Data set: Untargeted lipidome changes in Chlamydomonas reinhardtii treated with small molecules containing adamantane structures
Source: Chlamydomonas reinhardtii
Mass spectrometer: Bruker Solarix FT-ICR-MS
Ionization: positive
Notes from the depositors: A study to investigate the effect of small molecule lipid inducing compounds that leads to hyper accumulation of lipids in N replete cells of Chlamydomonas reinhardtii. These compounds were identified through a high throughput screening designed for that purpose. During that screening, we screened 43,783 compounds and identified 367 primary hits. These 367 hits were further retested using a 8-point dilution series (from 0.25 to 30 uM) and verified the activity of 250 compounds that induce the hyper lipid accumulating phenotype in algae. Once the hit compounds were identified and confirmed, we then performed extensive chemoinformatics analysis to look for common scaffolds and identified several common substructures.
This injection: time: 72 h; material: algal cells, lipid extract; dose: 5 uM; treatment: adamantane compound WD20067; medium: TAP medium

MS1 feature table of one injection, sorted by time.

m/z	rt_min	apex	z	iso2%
234.406	24.46	4.6e6	-	-
936.895	24.46	4.0e6	-	-
436.283	24.46	3.4e6	2	-
599.485	24.46	2.0e6	-	-
234.156	24.48	8.9e6	-	-
941.572	24.48	7.1e6	-	-
468.860	24.48	3.6e6	2	-
312.527	24.48	3.1e6	-	-
252.215	24.48	2.9e6	-	-
378.313	24.49	8.9e6	-	-
378.327	24.49	5.6e6	-	-
407.280	24.49	5.3e6	2	-
1418.961	24.49	3.3e6	-	-
1859.204	24.49	2.6e6	-	-
312.232	24.50	7.4e6	-	-
189.138	24.50	6.7e6	-	-
312.249	24.50	5.5e6	-	-
936.830	24.50	5.0e6	1	20
936.194	24.50	3.2e6	-	-
252.533	24.50	2.1e6	-	-
189.146	24.51	7.1e6	-	-
814.481	24.51	6.9e6	1	16
312.193	24.51	6.6e6	-	-
252.514	24.51	5.4e6	-	-
962.639	24.51	3.7e6	-	-
187.323	24.51	1.8e6	-	-
1419.963	24.52	3.8e6	1	-
151.315	24.52	2.4e6	-	-
741.485	24.53	6.7e6	-	-
1792.115	24.53	3.2e6	-	-
1675.125	24.53	2.8e6	-	-
189.397	24.53	2.1e6	-	-
407.308	24.53	2.0e6	2	-
468.245	24.53	2.0e6	2	-
436.313	24.53	1.9e6	-	-
379.261	24.54	8.5e6	-	-
756.723	24.54	6.3e6	-	-
814.418	24.54	5.5e6	1	-
730.517	24.54	4.7e6	1	-
252.526	24.54	4.3e6	-	-
